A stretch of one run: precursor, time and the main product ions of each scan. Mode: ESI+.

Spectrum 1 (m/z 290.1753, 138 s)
ions = {74.068: 406, 84.054: 128, 86.104: 594, 113.078: 112, 131.088: 312, 132.109: 1000, 143.124: 680, 159.083: 135, 171.118: 91, 189.128: 334}

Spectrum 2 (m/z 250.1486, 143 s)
ions = {110.077: 89, 137.066: 1000, 143.080: 85, 144.086: 395, 158.102: 160, 168.086: 289, 172.082: 165, 196.080: 80, 214.089: 95, 234.955: 243}

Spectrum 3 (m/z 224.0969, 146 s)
ions = {107.056: 1000, 108.060: 72, 121.072: 90, 123.052: 43, 149.067: 59, 151.044: 51, 156.983: 82, 161.113: 78, 174.990: 137, 184.974: 119}

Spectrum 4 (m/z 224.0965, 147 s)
ions = {107.056: 1000, 108.058: 89, 121.072: 74, 134.103: 142, 149.065: 55, 156.981: 45, 161.112: 88, 174.992: 120, 184.975: 129}

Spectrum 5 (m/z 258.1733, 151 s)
ions = {84.052: 578, 86.104: 745, 110.078: 499, 116.078: 367, 138.098: 560, 158.100: 406, 175.124: 716, 182.135: 336, 183.118: 1000, 200.144: 301}

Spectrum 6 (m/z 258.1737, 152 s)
ions = {84.052: 891, 86.104: 997, 110.078: 537, 116.076: 453, 138.097: 606, 158.099: 542, 175.125: 759, 182.135: 383, 183.119: 1000, 234.956: 481}

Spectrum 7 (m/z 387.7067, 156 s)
ions = {70.074: 237, 84.052: 212, 86.104: 333, 129.108: 223, 132.108: 238, 147.119: 469, 159.083: 223, 201.130: 265, 244.171: 1000, 331.198: 216}

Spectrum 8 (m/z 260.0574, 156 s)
ions = {70.073: 243, 84.052: 379, 84.088: 272, 86.104: 309, 110.078: 1000, 120.088: 393, 130.091: 180, 136.081: 483, 170.066: 280, 234.956: 450}

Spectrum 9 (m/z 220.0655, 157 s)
ions = {84.088: 146, 104.056: 288, 105.064: 397, 130.072: 240, 133.059: 1000, 135.037: 268, 144.086: 157, 160.046: 307, 161.052: 959, 178.054: 461}

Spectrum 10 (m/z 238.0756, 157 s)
ions = {105.064: 125, 120.086: 93, 133.058: 409, 146.029: 72, 160.046: 79, 161.052: 1000, 162.059: 115, 164.040: 63, 176.076: 262, 178.056: 565}

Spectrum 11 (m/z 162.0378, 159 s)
ions = {89.046: 358, 106.072: 59, 107.056: 142, 116.056: 1000, 117.062: 120, 133.059: 61, 134.066: 365, 144.051: 703, 145.057: 53, 146.066: 49}

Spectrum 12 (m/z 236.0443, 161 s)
ions = {116.055: 105, 134.066: 101, 144.050: 185, 161.054: 93, 162.061: 1000, 163.066: 100, 192.039: 95, 210.050: 145, 220.033: 122, 228.060: 81}

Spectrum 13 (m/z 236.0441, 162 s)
ions = {86.104: 74, 107.056: 121, 116.056: 90, 134.066: 153, 144.050: 170, 161.054: 165, 162.061: 1000, 210.048: 130, 220.034: 90, 228.061: 100}

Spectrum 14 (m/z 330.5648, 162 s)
ions = {162.061: 1000, 163.065: 90, 210.049: 81, 220.032: 96, 228.059: 68, 238.043: 141, 254.038: 75, 256.054: 133, 264.022: 158, 282.033: 365}

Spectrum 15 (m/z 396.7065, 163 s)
ions = {84.052: 422, 86.105: 795, 110.078: 546, 120.087: 600, 132.108: 538, 162.061: 1000, 177.107: 411, 195.082: 536, 221.097: 560, 289.142: 534}

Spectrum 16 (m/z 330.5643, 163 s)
ions = {162.061: 1000, 163.064: 81, 210.050: 92, 220.033: 114, 229.159: 204, 238.044: 152, 254.037: 109, 256.054: 173, 264.022: 181, 282.032: 450}

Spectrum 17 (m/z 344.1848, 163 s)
ions = {70.073: 809, 86.104: 565, 110.078: 498, 159.050: 584, 162.061: 495, 185.097: 753, 187.046: 434, 229.160: 1000, 296.105: 392, 309.149: 328}

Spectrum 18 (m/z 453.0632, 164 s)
ions = {110.079: 264, 130.092: 143, 136.083: 127, 147.118: 132, 162.061: 352, 244.136: 179, 256.057: 136, 264.022: 365, 282.032: 1000, 300.042: 128}

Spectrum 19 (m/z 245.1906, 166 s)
ions = {84.088: 247, 86.104: 1000, 120.088: 240, 123.124: 166, 130.092: 148, 162.061: 746, 210.048: 231, 220.035: 200, 228.061: 143, 238.043: 213}

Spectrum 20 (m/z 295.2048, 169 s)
ions = {84.089: 146, 107.056: 766, 110.079: 115, 120.087: 185, 150.083: 940, 161.113: 349, 170.065: 115, 206.123: 1000, 207.127: 117, 278.179: 546}

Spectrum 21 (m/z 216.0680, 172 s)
ions = {84.089: 128, 86.105: 71, 91.063: 101, 103.065: 67, 115.061: 117, 130.090: 84, 132.051: 61, 169.081: 1000, 170.084: 290, 190.058: 60}

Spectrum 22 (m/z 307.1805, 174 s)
ions = {70.073: 1000, 86.105: 190, 110.078: 230, 112.094: 748, 128.076: 238, 130.071: 179, 137.066: 377, 170.102: 664, 264.212: 294, 307.179: 214}

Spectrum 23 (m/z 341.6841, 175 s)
ions = {86.104: 299, 110.078: 1000, 116.077: 125, 120.087: 102, 137.067: 104, 147.121: 107, 162.060: 224, 163.065: 140, 177.060: 168, 306.124: 117}

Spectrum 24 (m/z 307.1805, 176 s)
ions = {70.074: 1000, 86.104: 113, 110.078: 150, 112.094: 868, 128.077: 237, 137.066: 358, 170.102: 296, 203.038: 105, 221.050: 118, 307.178: 136}

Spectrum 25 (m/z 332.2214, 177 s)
ions = {86.104: 76, 105.064: 258, 132.050: 1000, 133.056: 85, 146.065: 70, 173.134: 257, 188.075: 121, 216.118: 95, 244.112: 368, 330.123: 409}

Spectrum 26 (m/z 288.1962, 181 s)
ions = {72.089: 798, 86.104: 748, 110.077: 152, 129.109: 186, 132.108: 1000, 143.124: 678, 156.086: 127, 157.101: 141, 170.102: 417, 189.130: 510}

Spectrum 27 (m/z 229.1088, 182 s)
ions = {128.055: 100, 143.078: 112, 146.066: 221, 157.091: 86, 158.102: 217, 183.098: 1000, 184.101: 103, 202.026: 154, 220.032: 166, 229.109: 349}

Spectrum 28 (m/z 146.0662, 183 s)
ions = {91.061: 156, 101.045: 41, 105.051: 78, 117.064: 89, 118.071: 61, 119.056: 38, 128.056: 1000, 129.053: 302, 130.048: 49, 146.066: 369}

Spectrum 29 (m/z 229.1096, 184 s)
ions = {128.056: 279, 132.051: 104, 146.066: 1000, 184.012: 145, 192.039: 68, 202.023: 309, 204.037: 50, 220.033: 528, 222.049: 79, 229.107: 74}

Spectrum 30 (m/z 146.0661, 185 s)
ions = {91.062: 147, 101.045: 47, 105.052: 85, 117.064: 99, 118.071: 51, 128.056: 1000, 129.053: 321, 130.048: 48, 132.050: 50, 146.066: 382}

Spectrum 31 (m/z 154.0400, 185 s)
ions = {102.054: 74, 104.058: 104, 128.056: 496, 129.063: 1000, 130.072: 251, 132.050: 397, 133.059: 100, 144.050: 134, 145.058: 71, 146.066: 472}

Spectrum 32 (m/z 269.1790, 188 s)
ions = {86.103: 145, 93.077: 133, 103.061: 216, 105.077: 154, 110.077: 135, 120.087: 1000, 133.107: 237, 137.066: 272, 144.089: 133, 175.125: 131}

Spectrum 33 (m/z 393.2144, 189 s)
ions = {70.073: 51, 86.104: 30, 110.078: 21, 120.087: 48, 136.081: 33, 216.093: 79, 240.092: 38, 279.139: 130, 300.114: 49, 393.213: 1000}

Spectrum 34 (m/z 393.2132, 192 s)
ions = {86.104: 136, 110.077: 190, 120.088: 304, 130.071: 153, 130.093: 135, 136.082: 179, 201.129: 134, 216.092: 225, 279.138: 136, 393.213: 1000}

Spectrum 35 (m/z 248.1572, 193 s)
ions = {84.088: 140, 91.062: 110, 107.056: 124, 112.119: 237, 113.078: 121, 131.056: 113, 155.124: 599, 210.073: 139, 225.096: 1000, 226.099: 129}

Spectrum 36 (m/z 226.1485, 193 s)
ions = {67.063: 135, 81.078: 245, 103.061: 136, 107.093: 139, 109.108: 1000, 123.123: 167, 156.982: 138, 174.990: 211, 184.975: 206, 224.205: 199}

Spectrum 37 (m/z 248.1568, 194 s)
ions = {84.088: 147, 91.062: 108, 107.056: 115, 112.119: 248, 113.078: 143, 131.055: 119, 155.124: 604, 210.072: 164, 225.096: 1000, 226.099: 134}

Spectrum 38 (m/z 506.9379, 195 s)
ions = {136.082: 522, 151.092: 362, 177.109: 503, 195.082: 542, 221.097: 559, 257.120: 400, 267.103: 325, 289.143: 1000, 342.171: 500, 374.196: 537}

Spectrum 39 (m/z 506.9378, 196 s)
ions = {86.105: 442, 136.082: 599, 177.109: 422, 195.082: 399, 221.096: 568, 267.102: 353, 279.138: 656, 289.143: 1000, 342.169: 554, 374.195: 485}

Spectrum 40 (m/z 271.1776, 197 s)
ions = {84.089: 203, 107.056: 1000, 112.119: 355, 113.078: 118, 135.050: 165, 150.074: 517, 155.124: 545, 163.081: 206, 165.097: 212, 191.075: 405}

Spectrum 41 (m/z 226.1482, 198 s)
ions = {67.063: 129, 81.078: 377, 105.051: 160, 107.091: 125, 109.108: 1000, 121.108: 151, 123.123: 154, 156.980: 129, 174.992: 183, 184.975: 174}

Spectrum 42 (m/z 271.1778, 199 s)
ions = {84.088: 176, 107.056: 1000, 112.119: 388, 113.078: 115, 135.050: 161, 150.074: 485, 155.124: 425, 163.082: 225, 165.097: 208, 191.075: 368}

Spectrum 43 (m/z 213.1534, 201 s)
ions = {79.062: 149, 91.062: 166, 93.078: 465, 105.052: 99, 105.076: 150, 107.092: 190, 133.108: 262, 135.123: 1000, 151.120: 122, 185.077: 110}

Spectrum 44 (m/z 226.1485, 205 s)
ions = {81.077: 255, 109.108: 1000, 123.123: 211, 134.066: 264, 152.076: 331, 156.979: 161, 165.029: 233, 174.992: 295, 184.975: 142, 224.041: 145}

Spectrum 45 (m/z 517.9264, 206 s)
ions = {130.072: 444, 159.097: 1000, 177.107: 321, 195.082: 409, 221.097: 332, 257.117: 318, 289.143: 886, 317.137: 309, 342.170: 500, 374.194: 390}

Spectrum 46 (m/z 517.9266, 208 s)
ions = {86.104: 393, 130.071: 425, 159.097: 1000, 187.078: 488, 195.082: 322, 206.125: 289, 221.098: 357, 257.117: 284, 289.144: 684, 342.172: 368}

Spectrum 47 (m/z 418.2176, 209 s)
ions = {130.072: 372, 132.087: 451, 132.107: 108, 159.098: 1000, 160.102: 120, 170.066: 528, 177.108: 117, 195.081: 124, 221.096: 151, 289.143: 179}

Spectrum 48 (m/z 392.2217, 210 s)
ions = {86.105: 205, 98.104: 211, 120.087: 263, 136.080: 103, 166.091: 82, 171.156: 127, 199.149: 255, 235.124: 86, 319.177: 1000, 320.179: 132}

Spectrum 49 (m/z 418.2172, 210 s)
ions = {86.104: 99, 130.071: 342, 132.087: 367, 132.108: 126, 159.098: 1000, 170.066: 431, 177.107: 124, 195.081: 126, 221.096: 167, 289.143: 153}

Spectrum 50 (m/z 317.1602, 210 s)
ions = {81.077: 104, 84.089: 75, 86.103: 69, 99.088: 73, 110.079: 68, 120.087: 56, 158.124: 119, 245.141: 1000, 246.144: 101, 317.160: 950}

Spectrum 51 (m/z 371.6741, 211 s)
ions = {70.074: 151, 84.090: 134, 86.104: 304, 110.078: 572, 116.078: 400, 120.087: 1000, 136.082: 168, 153.072: 186, 217.138: 239, 245.132: 187}

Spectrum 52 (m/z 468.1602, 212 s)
ions = {107.056: 90, 137.066: 143, 206.123: 1000, 236.133: 335, 250.149: 158, 277.195: 73, 307.206: 101, 324.233: 98, 455.257: 442, 468.160: 841}

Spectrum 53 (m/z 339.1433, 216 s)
ions = {70.074: 260, 86.104: 435, 110.078: 297, 116.077: 302, 120.087: 1000, 195.095: 420, 208.053: 261, 228.105: 273, 245.109: 308, 254.116: 430}

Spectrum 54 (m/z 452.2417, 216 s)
ions = {86.104: 176, 100.083: 322, 120.087: 125, 146.087: 1000, 156.072: 108, 159.098: 82, 200.145: 86, 229.160: 200, 239.181: 90, 259.170: 201}

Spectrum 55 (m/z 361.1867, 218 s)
ions = {86.104: 62, 110.076: 37, 120.087: 92, 130.072: 42, 132.088: 51, 159.097: 72, 170.066: 68, 289.166: 1000, 290.169: 122, 361.186: 792}

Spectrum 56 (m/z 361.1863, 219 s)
ions = {86.104: 95, 110.078: 54, 120.087: 106, 159.097: 93, 170.066: 79, 175.127: 53, 199.183: 46, 289.167: 1000, 290.170: 95, 361.186: 755}

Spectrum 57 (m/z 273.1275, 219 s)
ions = {84.088: 273, 107.055: 110, 134.065: 103, 162.060: 1000, 163.066: 102, 168.087: 119, 191.074: 91, 201.063: 101, 234.958: 163, 273.127: 305}

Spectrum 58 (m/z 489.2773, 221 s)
ions = {86.103: 215, 98.103: 151, 116.077: 357, 120.088: 629, 145.067: 783, 171.155: 236, 199.150: 1000, 227.143: 338, 263.143: 283, 345.147: 234}

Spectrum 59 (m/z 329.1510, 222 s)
ions = {86.106: 97, 110.078: 83, 130.072: 124, 132.049: 132, 147.122: 92, 191.061: 200, 204.067: 124, 259.156: 410, 271.102: 94, 329.151: 1000}

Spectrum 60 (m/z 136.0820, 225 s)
ions = {65.047: 43, 91.062: 1000, 92.064: 50, 94.075: 45, 105.051: 49, 117.064: 513, 118.071: 484, 136.081: 33}

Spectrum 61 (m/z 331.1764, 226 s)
ions = {259.156: 1000, 260.160: 135, 331.177: 997}

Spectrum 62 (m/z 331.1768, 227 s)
ions = {211.155: 31, 241.201: 32, 251.185: 34, 259.157: 1000, 260.160: 84, 269.198: 81, 287.205: 48, 331.177: 907}

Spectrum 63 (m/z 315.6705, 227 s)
ions = {70.072: 305, 114.073: 302, 116.077: 876, 120.087: 796, 211.152: 324, 227.064: 402, 227.119: 574, 245.075: 1000, 251.185: 355, 263.084: 628}

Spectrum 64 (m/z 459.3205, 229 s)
ions = {86.105: 228, 132.108: 37, 136.046: 166, 142.128: 64, 143.126: 33, 187.150: 1000, 188.152: 112, 199.186: 37, 215.144: 223, 245.192: 125}

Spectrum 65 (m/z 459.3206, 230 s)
ions = {86.104: 285, 110.078: 59, 120.087: 59, 136.046: 138, 142.129: 83, 187.149: 1000, 188.152: 86, 215.144: 237, 245.190: 105, 303.138: 78}

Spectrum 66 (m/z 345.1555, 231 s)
ions = {86.105: 89, 120.087: 64, 146.068: 71, 273.134: 1000, 274.139: 72, 287.151: 110, 299.107: 123, 309.092: 112, 327.099: 220, 345.156: 890}

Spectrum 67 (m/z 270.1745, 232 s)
ions = {79.062: 482, 91.061: 507, 93.077: 989, 107.092: 887, 133.107: 1000, 135.123: 916, 149.139: 480, 151.118: 597, 153.134: 684, 177.132: 628}

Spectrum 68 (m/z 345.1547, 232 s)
ions = {137.066: 102, 146.066: 98, 215.128: 114, 263.086: 85, 273.134: 1000, 287.148: 86, 299.105: 110, 309.093: 174, 327.099: 128, 345.155: 982}

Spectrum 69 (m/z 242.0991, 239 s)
ions = {119.091: 71, 122.043: 183, 137.066: 1000, 138.072: 90, 160.998: 172, 179.007: 301, 197.017: 326, 211.082: 64, 215.028: 242, 229.091: 121}

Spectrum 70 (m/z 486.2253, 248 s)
ions = {120.087: 524, 138.097: 579, 168.071: 583, 182.087: 374, 233.170: 910, 261.165: 360, 263.144: 270, 345.147: 1000, 349.143: 934, 484.304: 437}

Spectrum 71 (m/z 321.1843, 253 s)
ions = {108.088: 361, 134.066: 236, 136.081: 477, 148.082: 1000, 150.097: 490, 166.092: 539, 168.108: 303, 176.077: 141, 178.092: 199, 194.086: 552}

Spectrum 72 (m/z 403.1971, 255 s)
ions = {273.168: 77, 331.176: 1000, 332.178: 163, 345.191: 95, 357.160: 31, 403.197: 807}

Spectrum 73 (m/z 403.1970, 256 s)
ions = {120.088: 47, 273.171: 105, 331.176: 1000, 332.178: 205, 345.192: 89, 346.198: 35, 403.196: 872}

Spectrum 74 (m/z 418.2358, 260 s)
ions = {116.078: 431, 120.088: 1000, 128.115: 196, 181.139: 192, 225.165: 195, 257.192: 202, 263.142: 156, 294.141: 175, 295.148: 327, 319.227: 441}

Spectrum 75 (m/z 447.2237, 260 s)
ions = {120.088: 85, 137.066: 421, 179.074: 80, 250.148: 488, 251.153: 78, 267.175: 327, 375.202: 925, 376.206: 146, 445.253: 80, 447.223: 1000}

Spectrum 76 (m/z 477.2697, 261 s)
ions = {247.091: 34, 351.189: 96, 352.193: 25, 369.200: 65, 405.249: 773, 406.253: 183, 407.256: 30, 433.159: 35, 477.270: 1000}

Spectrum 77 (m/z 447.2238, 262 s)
ions = {116.076: 135, 120.088: 161, 137.065: 495, 179.075: 218, 250.149: 738, 251.150: 140, 267.175: 449, 375.203: 1000, 376.203: 154, 447.224: 840}

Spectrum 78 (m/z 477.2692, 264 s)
ions = {120.085: 32, 131.091: 31, 225.164: 49, 333.178: 37, 351.190: 107, 352.195: 31, 369.197: 94, 405.250: 679, 406.254: 176, 477.269: 1000}

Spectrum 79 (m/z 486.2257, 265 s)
ions = {86.104: 266, 116.077: 251, 120.088: 522, 229.159: 153, 233.170: 1000, 234.172: 92, 261.164: 421, 262.169: 50, 345.147: 38}

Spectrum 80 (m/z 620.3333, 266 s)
ions = {148.010: 246, 206.123: 1000, 277.196: 748, 454.273: 695, 455.271: 258, 472.283: 567, 484.250: 265, 502.263: 256, 520.271: 304, 620.334: 248}

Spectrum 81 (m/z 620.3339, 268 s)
ions = {148.010: 755, 206.123: 1000, 277.195: 759, 395.258: 632, 454.274: 710, 466.234: 627, 472.282: 569, 484.251: 932, 502.261: 910, 520.271: 974}

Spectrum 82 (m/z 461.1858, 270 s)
ions = {137.066: 203, 161.139: 87, 286.188: 98, 364.145: 92, 372.156: 172, 373.152: 156, 384.155: 116, 393.157: 142, 459.281: 87, 461.187: 1000}

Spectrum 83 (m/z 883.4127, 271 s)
ions = {315.137: 141, 323.095: 768, 324.098: 150, 422.164: 154, 439.190: 551, 440.193: 144, 589.257: 195, 617.251: 1000, 618.255: 401, 883.411: 92}

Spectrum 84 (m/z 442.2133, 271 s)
ions = {131.078: 232, 137.066: 1000, 177.060: 299, 250.150: 226, 267.172: 187, 323.095: 430, 375.237: 544, 422.157: 154, 439.188: 171, 439.271: 136}

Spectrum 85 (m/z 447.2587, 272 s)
ions = {110.077: 50, 124.082: 38, 140.113: 36, 156.083: 31, 375.238: 1000, 376.242: 205, 447.260: 928}

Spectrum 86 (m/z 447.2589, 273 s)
ions = {124.082: 30, 351.189: 34, 375.238: 1000, 376.242: 202, 447.259: 891}

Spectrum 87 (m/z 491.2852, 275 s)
ions = {86.104: 58, 120.087: 63, 233.170: 139, 261.164: 65, 351.187: 107, 369.199: 90, 419.265: 719, 420.268: 190, 489.319: 59, 491.285: 1000}

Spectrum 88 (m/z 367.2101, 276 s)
ions = {86.103: 43, 107.090: 38, 147.120: 54, 173.139: 38, 229.142: 40, 263.086: 150, 347.222: 41, 349.202: 38, 365.201: 149, 367.212: 1000}

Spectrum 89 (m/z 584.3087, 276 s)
ions = {120.087: 1000, 182.085: 283, 259.112: 342, 295.168: 392, 323.163: 272, 424.229: 340, 452.222: 369, 470.232: 365, 581.361: 784, 582.367: 394}

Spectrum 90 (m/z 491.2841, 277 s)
ions = {120.087: 31, 233.168: 63, 351.189: 41, 369.197: 37, 419.264: 773, 420.268: 189, 421.271: 24, 489.321: 40, 491.285: 1000}

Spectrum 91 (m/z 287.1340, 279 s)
ions = {85.036: 444, 105.077: 100, 107.093: 99, 131.089: 84, 144.108: 212, 162.119: 429, 163.974: 412, 181.986: 645, 199.996: 1000, 218.006: 334}

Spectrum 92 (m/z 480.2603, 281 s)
ions = {184.079: 73, 193.092: 125, 348.218: 141, 358.157: 71, 359.164: 74, 367.176: 441, 368.181: 91, 477.270: 65, 478.319: 93, 480.259: 1000}

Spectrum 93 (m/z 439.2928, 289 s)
ions = {85.036: 264, 103.082: 259, 123.051: 608, 131.077: 1000, 137.066: 176, 163.082: 139, 249.188: 183, 277.184: 526, 379.217: 136, 439.292: 155}

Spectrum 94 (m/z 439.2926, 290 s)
ions = {85.036: 149, 103.082: 313, 123.050: 285, 131.077: 1000, 132.080: 88, 137.066: 641, 277.185: 258, 308.070: 138, 351.092: 120, 439.288: 127}

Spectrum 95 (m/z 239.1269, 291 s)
ions = {114.050: 195, 115.014: 162, 133.023: 353, 134.066: 615, 151.033: 224, 154.081: 1000, 174.097: 593, 191.065: 278, 203.116: 341, 209.075: 207}

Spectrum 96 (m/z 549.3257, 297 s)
ions = {368.284: 17, 381.316: 20, 430.305: 15, 455.316: 28, 477.305: 355, 478.309: 85, 479.317: 15, 546.332: 25, 547.362: 149, 549.326: 1000}

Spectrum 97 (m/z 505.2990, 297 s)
ions = {147.122: 20, 149.099: 19, 159.121: 26, 355.268: 28, 433.279: 280, 434.282: 55, 447.294: 79, 503.286: 41, 503.331: 35, 505.301: 1000}

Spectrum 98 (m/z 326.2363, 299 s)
ions = {86.104: 542, 93.077: 287, 107.092: 308, 132.108: 417, 133.107: 511, 135.123: 386, 149.139: 264, 159.123: 365, 177.133: 214, 324.236: 1000}

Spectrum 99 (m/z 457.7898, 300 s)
ions = {149.102: 173, 159.123: 65, 353.202: 68, 355.264: 109, 387.237: 83, 389.254: 1000, 390.259: 83, 431.266: 66, 447.242: 102, 455.266: 79}

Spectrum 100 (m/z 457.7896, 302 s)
ions = {121.108: 81, 135.124: 71, 149.102: 305, 159.123: 81, 355.267: 83, 363.216: 182, 389.255: 1000, 390.256: 103, 447.244: 113, 455.265: 202}

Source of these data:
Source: Mus musculus
MS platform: impact
Extract: 50% methanol
Health: healthy
Time: day 10 post-infection
Method: LC-MS C18 positive ESI, maXis Impact
Material: feces
Treatment: uninfected control
Latitude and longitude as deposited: 32.84 N, 117.26 W
Infection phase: post
MassIVE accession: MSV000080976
